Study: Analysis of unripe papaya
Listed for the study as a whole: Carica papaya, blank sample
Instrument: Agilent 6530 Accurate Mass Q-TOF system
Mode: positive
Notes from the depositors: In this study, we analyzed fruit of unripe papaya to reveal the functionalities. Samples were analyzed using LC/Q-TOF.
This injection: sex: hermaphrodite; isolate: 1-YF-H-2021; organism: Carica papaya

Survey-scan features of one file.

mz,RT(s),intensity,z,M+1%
490.065,541,8.8e3,-,-
858.098,541,4.2e3,1,62
473.051,541,9.4e3,-,-
332.098,541,4.2e3,-,-
434.022,543,6.4e3,-,-
312.088,543,4.2e3,1,21
448.002,551,7.6e3,1,21
330.099,554,3.4e4,-,-
432.024,554,1.6e4,1,33
473.050,555,7.0e3,-,-
490.065,555,5.3e3,-,-
448.001,560,4.8e3,-,-
432.029,562,1.1e4,-,-
448.007,562,4.2e3,-,-
158.964,612,6.4e3,-,-
127.024,627,6.8e3,-,-
151.035,663,6.7e3,-,-
110.008,664,1.2e4,-,-
127.024,666,7.2e3,-,-
141.958,678,1.2e4,-,-
168.050,682,5.0e3,-,-
168.050,698,4.2e3,-,-
158.964,701,6.4e3,-,-
125.986,781,4.1e3,-,-
158.964,801,5.8e3,-,-
158.964,806,4.5e3,-,-
353.062,811,4.1e3,-,-
169.042,813,6.9e3,2,38
332.132,813,7.5e4,-,-
337.086,813,7.0e3,1,20
353.060,813,5.7e3,-,-
383.081,813,4.3e3,-,-
135.043,813,4.7e3,-,-
315.109,814,2.4e4,1,15
418.241,814,1.3e4,-,-
418.247,814,1.3e4,-,-
337.091,814,6.9e3,-,-
353.065,814,4.5e3,-,-
177.031,815,4.5e3,2,22
298.097,818,2.3e4,1,15
158.965,819,4.8e3,-,-
158.964,824,4.8e3,-,-
188.069,825,1.3e4,-,-
205.096,826,2.3e4,-,-
418.242,836,1.0e4,-,-
418.243,838,1.0e4,-,-
158.964,840,4.5e3,-,-
151.038,849,5.7e3,-,-
371.214,859,6.0e3,1,23
418.241,863,1.3e5,1,22
420.247,863,5.4e3,1,18
418.246,873,4.6e4,-,-
418.241,873,4.3e4,-,-
346.149,888,1.2e4,1,19
307.082,903,4.5e3,1,19
127.072,906,8.0e3,-,-
130.158,914,5.9e3,1,15
272.185,917,8.4e3,1,21
168.048,928,5.7e3,-,-
392.192,934,5.3e3,-,-
213.111,934,4.1e3,1,13
192.065,949,4.9e3,1,11
371.144,950,4.6e3,1,23
376.100,950,5.2e3,-,-
256.190,954,1.7e5,1,16
406.169,955,1.8e4,-,-
227.091,956,7.0e3,-,-
256.189,962,7.7e4,-,-
257.194,964,8.2e3,-,-
151.035,966,4.6e3,-,-
441.139,970,4.3e3,1,27
388.254,971,5.9e3,-,-
256.190,976,6.9e3,-,-
372.200,976,4.9e3,-,-
322.120,979,5.5e3,1,17
267.078,981,4.3e3,-,-
151.036,982,1.3e4,2,27
513.077,982,6.0e3,1,28
221.062,982,5.7e3,1,20
301.064,982,4.9e3,-,-
105.033,982,1.0e4,-,-
261.053,982,7.4e3,-,-
499.102,982,5.9e3,1,24
192.064,982,4.1e3,-,-
194.080,983,7.5e3,-,-
116.034,983,6.2e3,-,-
123.043,983,5.1e3,-,-
220.059,983,4.6e4,-,-
306.043,983,4.8e3,-,-
238.069,983,8.7e5,1,12
497.106,983,3.8e4,1,33
734.162,983,2.2e4,1,50
750.139,983,1.0e4,-,-
249.055,983,8.4e3,-,-
260.051,984,5.6e4,-,-
88.039,984,1.2e4,-,-
529.049,984,6.7e3,-,-
393.075,984,4.9e3,1,37
276.024,984,1.6e4,1,14
257.057,984,6.7e3,-,-
159.543,984,5.1e3,-,-
142.031,985,5.9e3,-,-
257.070,986,5.1e3,-,-
328.211,993,2.0e4,2,37
136.075,995,2.5e4,1,10
432.279,997,7.1e3,1,23
246.177,1006,5.5e3,2,32
292.081,1015,4.8e3,-,-
292.084,1015,5.2e3,-,-
476.304,1017,5.6e3,1,20
531.344,1025,9.6e3,1,32
266.175,1025,1.2e4,2,39
246.178,1028,1.0e4,1,8
246.176,1029,1.0e4,2,33
252.084,1029,1.1e4,-,-
127.072,1035,7.5e3,-,-
491.345,1038,1.1e5,1,32
246.177,1039,9.8e4,2,35
127.024,1040,4.5e3,-,-
247.184,1046,1.7e4,-,-
247.686,1048,5.4e3,-,-
491.344,1050,2.6e4,1,32
246.176,1051,2.3e4,2,31
407.288,1051,5.2e3,1,29
239.684,1051,1.0e4,2,22
220.168,1052,7.8e3,-,-
238.179,1052,1.5e6,2,32
475.350,1052,9.0e5,1,33
192.064,1052,4.2e3,-,-
127.072,1058,6.0e3,1,11
238.179,1062,1.2e6,2,33
220.168,1062,6.0e3,1,22
475.350,1062,1.0e6,1,33
407.287,1062,4.6e3,1,27
252.159,1067,8.9e3,1,24
376.079,1069,5.3e3,-,-
360.109,1069,4.3e3,1,24
355.152,1070,1.2e4,1,20
238.180,1074,2.9e5,-,-
475.351,1074,4.0e5,1,30
238.802,1074,4.3e3,-,-
238.682,1082,1.1e4,-,-
374.145,1085,5.0e3,1,21
238.181,1094,1.6e4,-,-
245.170,1094,1.3e4,-,-
245.671,1095,4.1e3,-,-
251.188,1097,1.0e4,2,33
501.369,1098,5.8e3,-,-
238.685,1098,4.4e3,-,-
271.057,1099,5.2e3,-,-
245.172,1100,7.0e3,1,14
270.204,1100,5.7e3,1,26
245.169,1100,6.7e3,-,-
110.008,1102,9.4e3,-,-
238.182,1106,1.1e4,-,-
239.187,1106,1.1e4,-,-
251.186,1107,7.5e3,1,19
477.368,1107,1.1e4,1,33
238.179,1113,9.7e3,2,37
457.118,1122,5.5e4,1,22
238.180,1123,7.4e3,-,-
254.191,1123,6.9e3,2,40
238.182,1128,6.4e3,-,-
238.180,1130,6.3e3,-,-
252.086,1131,2.6e4,1,13
479.381,1132,4.4e3,1,35
240.196,1132,5.4e3,2,33
182.189,1134,1.0e4,1,14
323.105,1139,4.6e3,1,22
238.182,1147,5.0e3,-,-
238.179,1150,4.5e3,-,-
238.181,1154,4.1e3,-,-
149.044,1160,4.7e3,-,-
151.035,1164,5.0e3,-,-
180.158,1171,5.3e3,-,-
101.096,1171,4.7e3,-,-
180.158,1178,5.3e3,-,-
107.070,1180,2.3e4,-,-
89.060,1180,1.0e4,-,-
346.075,1181,5.2e3,-,-
163.132,1182,1.0e5,1,10
241.202,1192,4.1e3,-,-
151.034,1198,4.3e3,-,-
127.023,1209,4.9e3,-,-
207.157,1211,7.3e3,-,-
183.077,1231,7.2e3,-,-
922.010,1237,9.6e4,1,20
922.010,1245,1.5e4,1,20
171.148,1265,6.7e3,1,13
186.220,1267,7.3e3,-,-
922.010,1281,4.7e3,1,22
141.957,1283,4.0e3,-,-
163.134,1284,5.0e3,-,-
141.957,1310,4.8e3,-,-
188.199,1325,7.3e3,1,14
175.095,1327,4.7e3,-,-
143.069,1328,4.6e3,-,-
127.072,1351,8.9e3,-,-
151.034,1373,5.4e3,-,-
226.178,1376,5.6e3,1,21
244.188,1376,8.5e3,1,17
191.162,1412,1.3e4,1,16
59.049,1412,5.3e3,-,-
115.110,1413,4.7e3,-,-
221.136,1425,4.2e3,-,-
115.075,1425,5.3e3,-,-
127.023,1432,4.6e3,-,-
163.074,1445,7.8e4,1,12
262.111,1445,4.2e3,-,-
261.108,1458,6.0e4,1,14
59.050,1458,2.3e4,1,4
270.167,1458,9.3e3,1,22
277.081,1458,1.2e4,1,17
239.126,1459,2.6e5,1,14
163.074,1459,2.0e5,1,11
117.090,1459,2.8e4,-,-
123.043,1459,4.2e3,-,-
241.131,1464,8.0e3,-,-
87.044,1467,1.4e4,-,-
163.129,1467,6.2e3,-,-
205.141,1467,3.4e4,1,13
222.168,1467,7.7e3,1,15
228.194,1487,2.8e4,-,-
274.272,1489,3.3e4,1,20
229.197,1491,4.3e3,-,-
192.136,1495,4.1e3,-,-
230.246,1497,6.1e3,-,-
237.110,1501,6.9e3,1,17
223.062,1521,4.5e3,-,-
115.074,1523,1.2e4,-,-
158.152,1523,1.9e4,1,12
237.110,1523,2.1e4,-,-
254.136,1523,4.7e3,-,-
249.203,1532,5.6e3,1,21
219.185,1536,5.5e3,-,-
418.219,1568,4.8e4,-,-
409.159,1568,1.5e4,1,30
387.178,1568,3.2e5,1,23
404.204,1568,3.1e5,1,23
425.133,1568,2.5e4,1,25
267.121,1568,1.4e4,1,16
121.064,1568,9.0e3,1,13
431.214,1568,6.4e3,-,-
281.099,1568,4.5e3,1,18
445.230,1568,2.3e4,1,31
105.069,1568,6.8e3,1,14
369.166,1568,4.4e3,1,30
513.241,1569,8.2e3,-,-
419.223,1569,1.3e4,1,20
432.231,1569,4.9e3,-,-
178.121,1570,5.2e3,1,17
127.061,1575,7.6e3,-,-
163.060,1575,6.6e3,1,12
239.106,1575,6.1e3,-,-
151.022,1576,4.2e3,-,-
230.246,1577,3.1e4,1,15
387.177,1596,1.4e4,1,26
110.008,1596,7.7e3,-,-
409.159,1597,4.4e3,-,-
127.071,1616,8.0e3,-,-
151.034,1618,5.0e3,1,20
149.022,1618,6.5e3,1,13
223.095,1619,5.1e3,-,-
177.053,1619,1.1e4,-,-
127.023,1621,4.1e3,-,-
302.303,1627,2.3e4,1,22
329.003,1634,1.2e4,1,14
327.006,1636,1.4e4,1,10
922.010,1642,1.4e4,1,22
163.130,1645,4.6e3,1,11
151.034,1648,4.3e3,-,-
393.283,1654,6.6e3,1,33
219.193,1660,1.6e4,1,13
107.070,1660,9.0e3,1,8
236.220,1660,5.0e3,1,24
473.260,1668,4.3e3,-,-
415.208,1668,3.0e4,1,28
432.235,1668,2.8e4,1,28
446.250,1668,9.1e3,1,30
129.126,1681,1.3e4,1,12
111.116,1682,6.7e3,-,-
520.336,1689,2.8e4,1,29
199.167,1719,2.8e4,-,-
285.153,1719,4.1e3,1,31
111.116,1720,1.8e4,-,-
200.171,1720,4.1e3,-,-
496.335,1739,8.4e3,1,31
231.157,1739,1.5e4,1,14
304.297,1752,4.1e4,1,23
223.062,1757,4.7e3,-,-
297.080,1757,5.1e3,-,-
522.352,1759,4.5e3,1,31
330.334,1766,1.0e4,1,26
221.117,1766,4.1e3,-,-
515.362,1771,6.2e3,1,22
270.313,1771,4.5e3,-,-
493.349,1776,8.2e3,2,51
471.839,1780,5.7e3,2,40
471.337,1781,1.1e4,1,21
522.351,1782,2.8e4,1,28
449.324,1786,1.5e4,2,47
219.193,1787,4.1e3,-,-
267.158,1791,8.8e3,1,21
427.313,1791,1.6e4,2,53
922.010,1792,1.9e4,1,19
121.051,1792,4.3e3,-,-
405.300,1797,1.4e4,1,17
792.567,1797,4.2e3,-,-
405.802,1798,6.2e3,1,8
748.536,1803,8.4e3,1,43
418.292,1808,4.9e3,1,36
404.277,1809,6.6e3,-,-
337.214,1809,4.2e3,-,-
704.510,1809,8.7e3,-,-
660.485,1815,8.5e3,1,37
616.459,1822,7.8e3,1,39
402.355,1825,7.6e3,-,-
572.433,1828,1.1e4,1,32
207.172,1828,5.5e3,1,18
226.214,1830,5.2e3,-,-
528.407,1834,1.1e4,-,-
267.170,1836,6.2e3,-,-
484.381,1841,1.1e4,1,31
440.355,1846,1.1e4,-,-
396.329,1852,1.1e4,-,-
327.076,1852,8.6e3,-,-
352.303,1858,8.1e3,1,22
308.277,1859,5.7e3,-,-
291.251,1860,4.0e3,-,-
247.225,1864,5.0e3,-,-
452.319,1871,1.4e5,1,24
284.329,1873,1.0e4,-,-
332.328,1874,1.2e4,1,28
311.162,1880,5.1e3,-,-
295.224,1881,4.2e3,-,-
358.365,1897,5.9e3,1,26
298.178,1901,5.9e3,1,24
295.225,1904,4.5e3,1,21
922.010,1905,1.3e4,1,21
121.051,1905,4.3e3,-,-
293.174,1908,6.8e3,-,-
259.188,1921,1.1e4,1,16
326.376,1925,4.9e3,1,29
371.099,1927,1.8e4,1,39
389.109,1927,1.1e4,1,38
297.080,1927,8.9e3,-,-
374.193,1927,6.4e3,-,-
360.178,1928,6.5e3,-,-
365.133,1928,5.3e3,1,27
373.097,1928,4.5e3,-,-
163.074,1929,2.2e4,1,12
343.152,1929,1.8e4,1,22
163.130,1930,6.2e3,-,-
522.245,1942,5.6e3,1,37
340.391,1946,2.3e4,1,28
430.385,1948,5.9e3,1,27
228.230,1950,1.7e4,1,16
273.183,1954,1.1e4,1,25
310.199,1960,4.8e3,-,-
205.084,1960,7.0e4,1,13
301.139,1960,9.8e3,1,17
279.157,1961,2.2e5,1,17
149.022,1961,1.1e5,1,9
317.113,1961,5.0e3,-,-
400.375,1977,4.5e3,1,26
360.359,1978,4.1e3,1,29
418.293,1982,5.9e3,-,-
312.360,1989,2.6e4,1,27
261.108,1991,4.3e3,-,-
254.246,1997,3.0e4,-,-
255.249,1998,5.9e3,-,-
370.199,1998,1.8e4,1,28
369.122,2014,5.1e3,1,28
512.411,2024,4.6e3,1,34
419.312,2028,1.0e4,-,-
239.127,2030,7.4e3,1,19
468.385,2030,6.2e3,-,-
922.010,2034,1.1e4,1,28
434.272,2038,2.1e4,1,29
329.158,2038,1.4e4,1,21
424.360,2038,8.6e3,1,37
403.231,2038,8.1e4,1,21
425.212,2038,1.9e4,1,22
441.185,2038,7.4e3,1,23
361.220,2038,4.2e3,-,-
461.283,2039,4.1e3,-,-
380.334,2043,1.4e4,-,-
289.235,2043,1.0e4,-,-
306.262,2043,6.3e3,1,25
363.307,2043,4.5e3,-,-
336.309,2046,1.9e4,1,23
319.281,2046,1.1e4,1,23
280.261,2047,1.6e4,1,22
287.219,2048,1.1e4,1,21
199.167,2048,1.6e4,-,-
304.246,2048,1.2e4,-,-
111.116,2048,6.5e3,-,-
275.256,2051,9.5e3,1,22
292.282,2051,6.8e3,-,-
506.250,2061,1.0e4,1,37
